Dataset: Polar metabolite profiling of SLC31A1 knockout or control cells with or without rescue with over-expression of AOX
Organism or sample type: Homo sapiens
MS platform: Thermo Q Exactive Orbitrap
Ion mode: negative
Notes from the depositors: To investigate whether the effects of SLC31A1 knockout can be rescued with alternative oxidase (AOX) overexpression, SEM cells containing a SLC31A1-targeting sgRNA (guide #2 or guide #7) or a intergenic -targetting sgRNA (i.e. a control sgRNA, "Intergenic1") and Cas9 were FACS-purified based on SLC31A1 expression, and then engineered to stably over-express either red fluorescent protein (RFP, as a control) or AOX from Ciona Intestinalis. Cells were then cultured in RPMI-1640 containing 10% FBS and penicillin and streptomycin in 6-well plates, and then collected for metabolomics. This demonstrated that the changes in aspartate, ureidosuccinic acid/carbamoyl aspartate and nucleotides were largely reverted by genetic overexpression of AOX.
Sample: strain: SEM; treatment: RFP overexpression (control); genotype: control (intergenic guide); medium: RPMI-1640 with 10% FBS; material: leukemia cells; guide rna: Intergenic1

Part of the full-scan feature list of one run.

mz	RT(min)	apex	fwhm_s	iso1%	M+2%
395.914	5.10	2.1e6	12	-	-
790.943	5.10	3.6e8	62	35	23
260.993	5.10	3.5e7	104	16	-
87.885	5.10	1.8e7	58	-	-
352.971	5.10	1.5e7	105	-	-
170.995	5.10	8.8e6	113	-	-
794.941	5.10	8.3e6	59	-	-
216.979	5.10	6.8e6	96	-	-
87.996	5.10	5.9e6	4	-	-
87.884	5.10	4.9e6	62	-	-
321.985	5.10	3.9e6	7	-	-
88.107	5.10	2.4e6	16	-	-
215.988	5.10	2.1e6	13	-	-
122.993	5.10	1.7e6	6	-	-
394.966	5.12	2.4e9	99	17	8
395.171	5.12	4.1e6	6	-	-
261.213	5.12	3.3e6	110	-	-
306.986	5.13	5.8e8	105	-	-
308.981	5.13	5.5e7	98	-	-
276.988	5.13	3.3e7	93	-	-
233.982	5.13	1.4e7	107	-	-
257.967	5.15	1.7e7	15	-	-
257.993	5.15	1.6e7	15	-	-
198.990	5.15	1.1e7	114	-	-
308.991	5.15	8.8e6	95	-	-
301.012	5.15	6.5e6	105	-	-
154.963	5.15	5.0e6	47	-	-
139.023	5.15	2.6e6	27	-	-
156.001	5.15	2.0e6	16	-	-
307.015	5.17	2.4e6	19	-	-
123.999	5.18	1.0e7	46	-	-
234.970	5.18	1.8e6	4	-	-
110.991	5.20	3.0e7	15	-	-
758.972	5.20	6.6e6	18	-	-
123.986	5.20	3.0e6	22	-	-
138.020	5.22	3.0e7	64	-	-
153.993	5.22	7.7e6	9	-	-
257.876	5.22	2.7e6	7	-	-
217.021	5.22	2.1e6	15	-	-
275.013	5.24	1.6e7	24	-	-
